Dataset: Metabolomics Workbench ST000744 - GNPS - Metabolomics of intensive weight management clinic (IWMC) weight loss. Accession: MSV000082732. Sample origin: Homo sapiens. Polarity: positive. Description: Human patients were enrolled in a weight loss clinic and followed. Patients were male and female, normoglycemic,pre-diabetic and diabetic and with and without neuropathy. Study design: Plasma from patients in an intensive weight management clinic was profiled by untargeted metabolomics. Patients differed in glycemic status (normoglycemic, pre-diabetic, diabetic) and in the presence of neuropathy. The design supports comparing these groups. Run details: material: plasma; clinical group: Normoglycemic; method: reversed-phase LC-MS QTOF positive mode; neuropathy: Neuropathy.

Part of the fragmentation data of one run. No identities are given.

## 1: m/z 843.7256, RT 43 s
MZ = 453.1688 y = 1.00, MZ = 455.1731 y = 0.30, MZ = 456.1737 y = 0.27, MZ = 415.2122 y = 0.26, MZ = 457.1754 y = 0.20, MZ = 454.1771 y = 0.10, MZ = 432.2292 y = 0.08, MZ = 430.2209 y = 0.06, MZ = 429.2055 y = 0.06, MZ = 279.1210 y = 0.06, MZ = 784.1862 y = 0.06, MZ = 429.2600 y = 0.04

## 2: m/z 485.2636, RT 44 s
MZ = 485.2654 y = 1.00, MZ = 71.0611 y = 0.32, MZ = 467.3720 y = 0.05, MZ = 468.3745 y = 0.02, MZ = 441.3430 y = 0.02, MZ = 450.3497 y = 0.02, MZ = 432.3493 y = 0.02, MZ = 414.3449 y = 0.02, MZ = 468.3457 y = 0.02, MZ = 425.1447 y = 0.02, MZ = 431.3462 y = 0.02

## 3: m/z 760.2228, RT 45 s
MZ = 346.0201 y = 1.00, MZ = 760.2287 y = 0.50, MZ = 454.1656 y = 0.07, MZ = 415.2091 y = 0.06, MZ = 453.1710 y = 0.05

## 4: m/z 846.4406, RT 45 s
MZ = 415.2112 y = 1.00, MZ = 432.2382 y = 0.37, MZ = 846.4438 y = 0.19, MZ = 119.0855 y = 0.10, MZ = 281.1383 y = 0.07

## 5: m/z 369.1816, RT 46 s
MZ = 313.1199 y = 1.00, MZ = 369.1825 y = 0.94, MZ = 257.0577 y = 0.11, MZ = 83.0505 y = 0.10, MZ = 175.0143 y = 0.08, MZ = 227.0448 y = 0.04

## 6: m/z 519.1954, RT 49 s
MZ = 437.1938 y = 1.00, MZ = 519.1989 y = 0.28, MZ = 459.1752 y = 0.21, MZ = 416.2150 y = 0.09, MZ = 502.2894 y = 0.07

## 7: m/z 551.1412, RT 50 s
MZ = 453.1666 y = 1.00, MZ = 551.1437 y = 0.38, MZ = 491.1238 y = 0.35

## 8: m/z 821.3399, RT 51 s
MZ = 453.1681 y = 1.00, MZ = 437.1939 y = 0.73, MZ = 407.1806 y = 0.69

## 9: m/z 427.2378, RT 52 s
MZ = 427.2369 y = 1.00, MZ = 59.0626 y = 0.25, MZ = 409.3261 y = 0.04, MZ = 119.0838 y = 0.03, MZ = 410.3281 y = 0.02, MZ = 391.3133 y = 0.01, MZ = 410.3070 y = 0.01

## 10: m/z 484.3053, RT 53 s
MZ = 484.3063 y = 1.00, MZ = 88.1129 y = 0.33, MZ = 431.3527 y = 0.20, MZ = 467.3734 y = 0.19, MZ = 449.3612 y = 0.15, MZ = 403.3563 y = 0.13, MZ = 413.3423 y = 0.10, MZ = 389.3423 y = 0.04, MZ = 88.0758 y = 0.01

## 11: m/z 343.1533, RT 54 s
MZ = 163.0748 y = 1.00, MZ = 105.0345 y = 0.24, MZ = 302.1427 y = 0.15, MZ = 343.1541 y = 0.10

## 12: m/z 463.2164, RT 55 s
MZ = 463.2132 y = 1.00, MZ = 59.0624 y = 0.13, MZ = 381.1091 y = 0.06, MZ = 422.1887 y = 0.03, MZ = 445.3387 y = 0.03, MZ = 427.3216 y = 0.03, MZ = 403.2134 y = 0.02, MZ = 399.3274 y = 0.02, MZ = 365.1368 y = 0.02, MZ = 422.1741 y = 0.02, MZ = 403.1377 y = 0.01, MZ = 409.3182 y = 0.01, MZ = 446.1218 y = 0.01, MZ = 446.3242 y = 0.01, MZ = 427.3057 y = 0.01, MZ = 445.3048 y = 0.01, MZ = 342.0190 y = 0.01, MZ = 421.1684 y = 0.01, MZ = 445.3604 y = 0.01, MZ = 380.9556 y = 0.01, MZ = 446.2302 y = 0.01, MZ = 277.2169 y = 0.01, MZ = 257.0357 y = 0.01

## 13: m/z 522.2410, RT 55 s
MZ = 449.1478 y = 1.00, MZ = 522.2438 y = 0.36, MZ = 505.2184 y = 0.32, MZ = 393.0863 y = 0.31, MZ = 337.0213 y = 0.09, MZ = 385.1649 y = 0.07, MZ = 260.9925 y = 0.04, MZ = 105.0699 y = 0.04

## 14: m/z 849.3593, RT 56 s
MZ = 435.1579 y = 1.00, MZ = 453.1677 y = 0.36, MZ = 849.3713 y = 0.26, MZ = 437.1916 y = 0.13

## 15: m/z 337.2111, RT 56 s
MZ = 337.2153 y = 1.00, MZ = 59.0626 y = 0.61, MZ = 133.0647 y = 0.08, MZ = 187.1122 y = 0.04, MZ = 279.0942 y = 0.04, MZ = 159.1139 y = 0.03

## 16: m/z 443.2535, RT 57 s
MZ = 443.2502 y = 1.00, MZ = 59.0628 y = 0.28, MZ = 389.3407 y = 0.07, MZ = 119.0843 y = 0.03, MZ = 407.3485 y = 0.03, MZ = 147.1167 y = 0.02, MZ = 425.3668 y = 0.02

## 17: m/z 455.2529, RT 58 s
MZ = 455.2534 y = 1.00, MZ = 59.0625 y = 0.27, MZ = 438.2361 y = 0.02, MZ = 119.0855 y = 0.01

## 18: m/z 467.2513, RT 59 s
MZ = 431.3524 y = 1.00, MZ = 467.2545 y = 0.88, MZ = 449.3635 y = 0.75, MZ = 413.3389 y = 0.57, MZ = 403.3583 y = 0.42, MZ = 389.3394 y = 0.22, MZ = 71.0621 y = 0.17, MZ = 394.0993 y = 0.15, MZ = 385.3582 y = 0.14, MZ = 407.1514 y = 0.11, MZ = 465.7076 y = 0.08, MZ = 305.2399 y = 0.07, MZ = 432.3612 y = 0.07, MZ = 353.3242 y = 0.06, MZ = 279.2293 y = 0.06, MZ = 59.0637 y = 0.06, MZ = 395.3283 y = 0.06, MZ = 315.2743 y = 0.06, MZ = 450.1458 y = 0.06, MZ = 133.0619 y = 0.06, MZ = 316.0975 y = 0.06, MZ = 315.0977 y = 0.05, MZ = 432.3245 y = 0.05, MZ = 175.1489 y = 0.05, MZ = 347.1558 y = 0.05, MZ = 319.2644 y = 0.05, MZ = 393.0886 y = 0.04, MZ = 465.7472 y = 0.04

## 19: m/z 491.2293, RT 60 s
MZ = 491.2304 y = 1.00, MZ = 59.0624 y = 0.14, MZ = 473.3651 y = 0.08, MZ = 455.3607 y = 0.03, MZ = 432.2256 y = 0.03, MZ = 437.3470 y = 0.02, MZ = 413.3399 y = 0.02, MZ = 403.3645 y = 0.02, MZ = 403.3410 y = 0.01, MZ = 455.3305 y = 0.01, MZ = 431.2395 y = 0.01, MZ = 341.2347 y = 0.01, MZ = 473.2245 y = 0.01, MZ = 437.3264 y = 0.01, MZ = 329.2401 y = 0.01, MZ = 474.3935 y = 0.01, MZ = 371.2272 y = 0.01, MZ = 429.3242 y = 0.01, MZ = 427.3510 y = 0.01, MZ = 104.1079 y = 0.01, MZ = 431.3469 y = 0.01, MZ = 489.6501 y = 0.01, MZ = 415.2290 y = 0.01, MZ = 409.1853 y = 0.01, MZ = 241.1678 y = 0.01, MZ = 395.3327 y = 0.01, MZ = 409.1446 y = 0.01, MZ = 456.2620 y = 0.01

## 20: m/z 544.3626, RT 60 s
MZ = 544.3616 y = 1.00, MZ = 88.1131 y = 0.18, MZ = 526.3233 y = 0.02, MZ = 184.0717 y = 0.01, MZ = 457.2692 y = 0.01, MZ = 491.3889 y = 0.01, MZ = 527.3945 y = 0.01

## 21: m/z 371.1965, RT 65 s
MZ = 371.1968 y = 1.00, MZ = 59.0626 y = 0.72, MZ = 268.2626 y = 0.09, MZ = 185.1327 y = 0.06, MZ = 275.2741 y = 0.04, MZ = 157.0999 y = 0.04, MZ = 119.0850 y = 0.04, MZ = 353.2643 y = 0.04, MZ = 145.1047 y = 0.03, MZ = 129.0563 y = 0.03, MZ = 159.1142 y = 0.03

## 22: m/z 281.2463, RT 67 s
MZ = 151.0276 y = 1.00, MZ = 150.0260 y = 0.80, MZ = 149.0213 y = 0.46, MZ = 207.0903 y = 0.23, MZ = 281.2449 y = 0.21, MZ = 135.0810 y = 0.08, MZ = 263.2407 y = 0.07, MZ = 245.2301 y = 0.05, MZ = 121.0283 y = 0.05, MZ = 95.0863 y = 0.04, MZ = 122.0318 y = 0.04

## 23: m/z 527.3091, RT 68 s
MZ = 527.3067 y = 1.00, MZ = 386.2780 y = 0.18, MZ = 386.2626 y = 0.13, MZ = 59.0609 y = 0.09, MZ = 267.1979 y = 0.09, MZ = 510.4186 y = 0.08, MZ = 492.3842 y = 0.08, MZ = 468.2762 y = 0.06, MZ = 59.0702 y = 0.05, MZ = 467.1971 y = 0.04, MZ = 378.0820 y = 0.04, MZ = 301.1447 y = 0.04, MZ = 261.9612 y = 0.03, MZ = 407.1782 y = 0.03, MZ = 119.0796 y = 0.02, MZ = 113.0690 y = 0.02, MZ = 250.1890 y = 0.02, MZ = 474.3755 y = 0.01, MZ = 456.3574 y = 0.01

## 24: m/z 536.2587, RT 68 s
MZ = 519.2353 y = 1.00, MZ = 501.3953 y = 0.54, MZ = 519.4092 y = 0.17, MZ = 449.1523 y = 0.17, MZ = 393.0963 y = 0.14, MZ = 279.1238 y = 0.13, MZ = 465.3664 y = 0.12, MZ = 277.2198 y = 0.11, MZ = 399.1841 y = 0.10, MZ = 483.3769 y = 0.08, MZ = 223.1651 y = 0.08, MZ = 405.3007 y = 0.07, MZ = 407.3300 y = 0.07, MZ = 205.1581 y = 0.07, MZ = 105.0686 y = 0.07, MZ = 133.0639 y = 0.05, MZ = 340.2527 y = 0.05, MZ = 337.0257 y = 0.05, MZ = 279.2423 y = 0.04, MZ = 501.2458 y = 0.04

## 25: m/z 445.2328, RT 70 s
MZ = 445.2339 y = 1.00, MZ = 59.0629 y = 0.14, MZ = 428.3042 y = 0.03, MZ = 427.2898 y = 0.02, MZ = 428.3743 y = 0.01, MZ = 427.3167 y = 0.01, MZ = 392.3188 y = 0.01, MZ = 384.9751 y = 0.01, MZ = 119.0867 y = 0.01, MZ = 385.1870 y = 0.01, MZ = 167.0645 y = 0.01, MZ = 338.9941 y = 0.01

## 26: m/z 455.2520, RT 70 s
MZ = 455.2536 y = 1.00, MZ = 59.0629 y = 0.39, MZ = 119.0848 y = 0.03, MZ = 419.3629 y = 0.02, MZ = 453.7211 y = 0.02

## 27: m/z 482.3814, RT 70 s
MZ = 184.0732 y = 1.00, MZ = 465.3592 y = 0.52, MZ = 447.3523 y = 0.41, MZ = 464.3112 y = 0.25, MZ = 429.3320 y = 0.20, MZ = 401.3451 y = 0.15, MZ = 411.3300 y = 0.13, MZ = 279.2300 y = 0.12, MZ = 104.1067 y = 0.07, MZ = 383.3268 y = 0.05, MZ = 124.9996 y = 0.05, MZ = 422.2386 y = 0.05, MZ = 258.1025 y = 0.04

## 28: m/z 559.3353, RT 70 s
MZ = 500.2239 y = 1.00, MZ = 162.9533 y = 0.18, MZ = 88.1133 y = 0.16, MZ = 542.4467 y = 0.16, MZ = 59.0635 y = 0.14, MZ = 499.2489 y = 0.13, MZ = 499.2804 y = 0.11, MZ = 499.3372 y = 0.11, MZ = 497.7000 y = 0.10, MZ = 541.3660 y = 0.10, MZ = 541.3901 y = 0.10, MZ = 499.2339 y = 0.10, MZ = 499.2151 y = 0.10, MZ = 542.4043 y = 0.09, MZ = 429.3169 y = 0.06, MZ = 379.1472 y = 0.05, MZ = 557.6069 y = 0.05, MZ = 541.4380 y = 0.05, MZ = 523.2542 y = 0.05

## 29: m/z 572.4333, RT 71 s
MZ = 572.4338 y = 1.00, MZ = 184.0716 y = 0.42, MZ = 555.4279 y = 0.20, MZ = 239.1650 y = 0.08, MZ = 537.4152 y = 0.08, MZ = 555.3964 y = 0.07, MZ = 519.4115 y = 0.04, MZ = 555.4528 y = 0.03, MZ = 89.0615 y = 0.03, MZ = 133.0887 y = 0.03, MZ = 501.4052 y = 0.03, MZ = 295.2286 y = 0.03, MZ = 519.3801 y = 0.03, MZ = 229.2104 y = 0.03, MZ = 537.3519 y = 0.02, MZ = 536.3087 y = 0.02, MZ = 512.2626 y = 0.02, MZ = 439.1432 y = 0.02, MZ = 423.3079 y = 0.02, MZ = 407.3359 y = 0.02

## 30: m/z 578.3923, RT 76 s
MZ = 520.3398 y = 1.00, MZ = 578.3937 y = 0.19, MZ = 184.0731 y = 0.13, MZ = 502.3279 y = 0.05
